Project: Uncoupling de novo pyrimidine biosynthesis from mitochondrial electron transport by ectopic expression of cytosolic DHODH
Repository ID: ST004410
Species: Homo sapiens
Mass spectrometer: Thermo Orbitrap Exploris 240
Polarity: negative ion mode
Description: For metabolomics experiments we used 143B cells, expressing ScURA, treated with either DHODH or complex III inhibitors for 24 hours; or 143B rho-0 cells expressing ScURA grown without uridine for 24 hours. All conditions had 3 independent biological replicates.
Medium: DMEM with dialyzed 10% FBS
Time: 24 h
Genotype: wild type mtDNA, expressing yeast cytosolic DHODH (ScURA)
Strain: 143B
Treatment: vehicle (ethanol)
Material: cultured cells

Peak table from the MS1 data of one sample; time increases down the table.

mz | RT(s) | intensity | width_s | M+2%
478.812 | 852 | 2.9e5 | 4 | -
338.897 | 852 | 1.5e5 | 9 | -
162.960 | 853 | 1.3e6 | 4 | -
399.848 | 853 | 6.9e5 | 4 | -
472.827 | 853 | 6.7e5 | 5 | -
194.906 | 853 | 4.9e5 | 7 | -
419.844 | 853 | 4.8e5 | 5 | -
346.866 | 853 | 4.5e5 | 5 | -
366.862 | 853 | 3.4e5 | 5 | -
531.794 | 853 | 3.4e5 | 5 | -
287.899 | 853 | 2.8e5 | 4 | -
171.066 | 853 | 1.5e5 | 9 | -
131.035 | 853 | 1.1e5 | 6 | -
452.830 | 854 | 6.7e5 | 5 | -
558.795 | 854 | 6.3e5 | 5 | -
525.809 | 854 | 5.1e5 | 4 | -
521.822 | 854 | 4.0e5 | 11 | -
505.813 | 854 | 3.9e5 | 4 | -
404.869 | 854 | 1.7e5 | 7 | -
770.723 | 855 | 5.1e5 | 4 | -
664.760 | 855 | 4.7e5 | 5 | -
631.773 | 855 | 3.5e5 | 4 | -
143.071 | 855 | 1.8e5 | 28 | -
285.271 | 855 | 1.5e5 | 7 | -
224.166 | 855 | 1.5e5 | 6 | -
188.939 | 856 | 1.2e6 | 4 | -
393.863 | 856 | 1.0e6 | 7 | -
605.792 | 856 | 7.5e5 | 7 | -
638.778 | 856 | 7.3e5 | 7 | -
744.742 | 856 | 5.6e5 | 7 | -
797.725 | 856 | 3.4e5 | 6 | -
658.774 | 857 | 9.3e5 | 5 | -
736.082 | 857 | 6.0e5 | 5 | -
691.760 | 857 | 4.8e5 | 8 | -
806.724 | 857 | 2.9e5 | 7 | -
630.117 | 857 | 2.4e5 | 6 | -
84.009 | 857 | 2.1e5 | 30 | -
627.787 | 857 | 1.8e5 | 7 | -
144.975 | 858 | 1.4e6 | 5 | -
665.439 | 858 | 5.3e5 | 4 | -
678.770 | 858 | 5.3e5 | 5 | -
711.756 | 858 | 4.9e5 | 9 | -
820.056 | 858 | 4.8e5 | 7 | -
771.403 | 858 | 4.6e5 | 5 | -
850.707 | 858 | 3.4e5 | 5 | -
157.123 | 858 | 1.7e5 | 21 | -
749.412 | 859 | 4.2e5 | 5 | -
643.448 | 859 | 3.2e5 | 7 | -
842.046 | 859 | 2.3e5 | 7 | -
131.072 | 859 | 2.1e5 | 17 | -
184.961 | 859 | 2.1e5 | 9 | -
733.751 | 859 | 1.6e5 | 5 | -
789.738 | 861 | 2.7e5 | 4 | -
218.921 | 861 | 6.4e5 | 31 | -
236.931 | 862 | 1.1e6 | 44 | -
257.240 | 862 | 3.5e5 | 9 | -
156.946 | 862 | 3.3e5 | 6 | -
286.890 | 863 | 4.8e5 | 17 | -
320.885 | 863 | 4.5e5 | 8 | -
685.791 | 863 | 3.2e5 | 6 | -
83.724 | 864 | 3.0e5 | 9 | -
479.831 | 865 | 1.2e6 | 22 | -
102.990 | 865 | 4.3e5 | 20 | -
860.714 | 865 | 4.2e5 | 6 | -
100.217 | 865 | 3.4e5 | 7 | -
60.759 | 866 | 6.1e5 | 6 | -
373.867 | 867 | 1.3e6 | 19 | -
342.895 | 867 | 6.6e5 | 25 | -
190.944 | 867 | 6.1e5 | 21 | -
186.972 | 867 | 5.6e5 | 19 | -
803.403 | 868 | 7.5e5 | 15 | -
228.938 | 868 | 6.9e5 | 19 | -
689.451 | 868 | 5.3e5 | 8 | -
754.417 | 869 | 1.0e6 | 14 | -
691.759 | 869 | 8.4e5 | 6 | -
739.427 | 869 | 8.1e5 | 13 | -
744.742 | 869 | 7.2e5 | 14 | -
91.637 | 869 | 7.1e5 | 6 | -
780.762 | 869 | 7.0e5 | 13 | -
676.111 | 869 | 5.2e5 | 16 | -
180.926 | 869 | 5.1e5 | 19 | -
246.898 | 869 | 4.7e5 | 20 | -
324.885 | 869 | 4.4e5 | 25 | -
60.759 | 870 | 9.0e5 | 4 | -
430.849 | 870 | 8.5e5 | 22 | -
389.876 | 870 | 6.9e5 | 6 | -
758.777 | 870 | 6.9e5 | 12 | -
548.828 | 870 | 6.6e5 | 18 | -
860.380 | 870 | 6.4e5 | 13 | -
335.398 | 871 | 1.5e6 | 15 | -
855.725 | 871 | 1.4e6 | 11 | -
825.059 | 871 | 1.1e6 | 7 | -
789.738 | 871 | 1.1e6 | 12 | -
454.351 | 871 | 1.0e6 | 12 | -
470.841 | 871 | 1.0e6 | 23 | -
732.426 | 871 | 8.2e5 | 11 | -
188.937 | 871 | 7.5e5 | 19 | -
205.966 | 871 | 7.0e5 | 14 | -
70.311 | 871 | 6.6e5 | 15 | -
761.253 | 871 | 6.2e5 | 8 | -
287.899 | 871 | 5.8e5 | 15 | -
833.743 | 871 | 5.5e5 | 18 | -
764.738 | 871 | 4.9e5 | 20 | -
795.416 | 871 | 4.8e5 | 12 | -
83.724 | 871 | 4.6e5 | 9 | -
797.724 | 871 | 4.5e5 | 10 | -
352.861 | 871 | 4.2e5 | 19 | -
568.833 | 871 | 4.1e5 | 8 | -
165.973 | 871 | 4.1e5 | 14 | -
314.894 | 871 | 3.9e5 | 6 | -
87.972 | 871 | 3.6e5 | 8 | -
139.994 | 871 | 2.7e5 | 10 | -
866.716 | 872 | 1.2e6 | 12 | -
621.814 | 872 | 1.1e6 | 9 | -
378.885 | 872 | 1.1e6 | 16 | -
226.864 | 872 | 8.9e5 | 13 | -
73.976 | 872 | 7.9e5 | 8 | -
760.094 | 872 | 7.7e5 | 8 | -
727.779 | 872 | 6.2e5 | 12 | -
356.903 | 872 | 6.1e5 | 7 | -
82.975 | 872 | 4.1e5 | 16 | -
674.780 | 872 | 3.8e5 | 6 | -
208.954 | 872 | 3.8e5 | 15 | -
627.787 | 872 | 3.2e5 | 6 | -
580.312 | 873 | 1.5e6 | 13 | -
724.773 | 873 | 1.5e6 | 5 | -
499.827 | 873 | 8.9e5 | 17 | -
817.398 | 873 | 8.4e5 | 7 | -
822.752 | 873 | 7.9e5 | 9 | -
711.433 | 873 | 7.6e5 | 13 | -
767.748 | 873 | 7.3e5 | 13 | -
100.217 | 873 | 6.3e5 | 13 | -
632.805 | 873 | 6.3e5 | 7 | -
708.271 | 873 | 6.1e5 | 15 | -
420.863 | 873 | 5.7e5 | 13 | -
810.071 | 873 | 5.6e5 | 11 | -
663.806 | 873 | 5.3e5 | 10 | -
64.424 | 873 | 5.2e5 | 15 | -
602.307 | 873 | 4.4e5 | 10 | -
759.256 | 873 | 4.2e5 | 6 | -
392.854 | 873 | 3.8e5 | 15 | -
82.975 | 873 | 3.4e5 | 21 | -
520.845 | 873 | 3.2e5 | 6 | -
183.984 | 874 | 1.4e6 | 13 | -
683.774 | 874 | 1.4e6 | 9 | -
446.845 | 874 | 1.3e6 | 21 | -
897.702 | 874 | 1.2e6 | 14 | -
340.881 | 874 | 1.1e6 | 10 | -
60.759 | 874 | 1.1e6 | 8 | -
62.202 | 874 | 8.8e5 | 12 | -
719.095 | 874 | 8.7e5 | 8 | -
547.326 | 874 | 8.2e5 | 12 | -
705.771 | 874 | 7.9e5 | 11 | -
271.938 | 874 | 7.6e5 | 10 | -
76.198 | 874 | 7.4e5 | 12 | -
527.330 | 874 | 7.3e5 | 14 | -
873.712 | 874 | 7.2e5 | 4 | -
852.716 | 874 | 6.5e5 | 16 | -
404.869 | 874 | 4.2e5 | 20 | -
82.085 | 874 | 4.0e5 | 13 | -
67.231 | 874 | 2.4e5 | 8 | -
792.240 | 874 | 1.4e6 | 12 | -
825.227 | 874 | 1.3e6 | 10 | -
354.892 | 874 | 1.2e6 | 8 | -
100.002 | 874 | 1.1e6 | 15 | -
655.289 | 874 | 1.0e6 | 7 | -
605.792 | 874 | 1.0e6 | 7 | -
864.717 | 874 | 1.0e6 | 13 | -
774.749 | 874 | 1.0e6 | 12 | -
845.222 | 874 | 1.0e6 | 13 | -
303.909 | 874 | 9.6e5 | 18 | -
91.637 | 874 | 8.7e5 | 9 | -
716.788 | 874 | 8.0e5 | 12 | -
674.797 | 874 | 7.5e5 | 15 | -
746.755 | 874 | 7.5e5 | 15 | -
86.975 | 874 | 7.4e5 | 12 | -
315.402 | 874 | 6.6e5 | 12 | -
788.088 | 874 | 5.7e5 | 14 | -
750.262 | 874 | 5.5e5 | 9 | -
101.989 | 874 | 5.0e5 | 20 | -
255.229 | 874 | 4.3e5 | 12 | -
85.750 | 874 | 3.3e5 | 8 | -
73.726 | 874 | 2.8e5 | 7 | -
426.849 | 875 | 1.5e6 | 11 | -
813.734 | 875 | 1.5e6 | 12 | -
696.773 | 875 | 1.4e6 | 18 | -
145.984 | 875 | 1.0e6 | 24 | -
314.918 | 875 | 8.6e5 | 10 | -
658.774 | 875 | 6.7e5 | 16 | -
895.367 | 875 | 6.3e5 | 15 | -
83.724 | 875 | 4.7e5 | 8 | -
142.982 | 875 | 2.8e5 | 9 | -
313.918 | 876 | 1.4e6 | 18 | -
585.796 | 876 | 1.2e6 | 15 | -
838.391 | 876 | 1.0e6 | 6 | -
878.208 | 876 | 9.0e5 | 12 | -
860.715 | 876 | 8.2e5 | 6 | -
207.953 | 876 | 7.6e5 | 17 | -
838.723 | 876 | 5.8e5 | 7 | -
687.278 | 876 | 3.7e5 | 9 | -
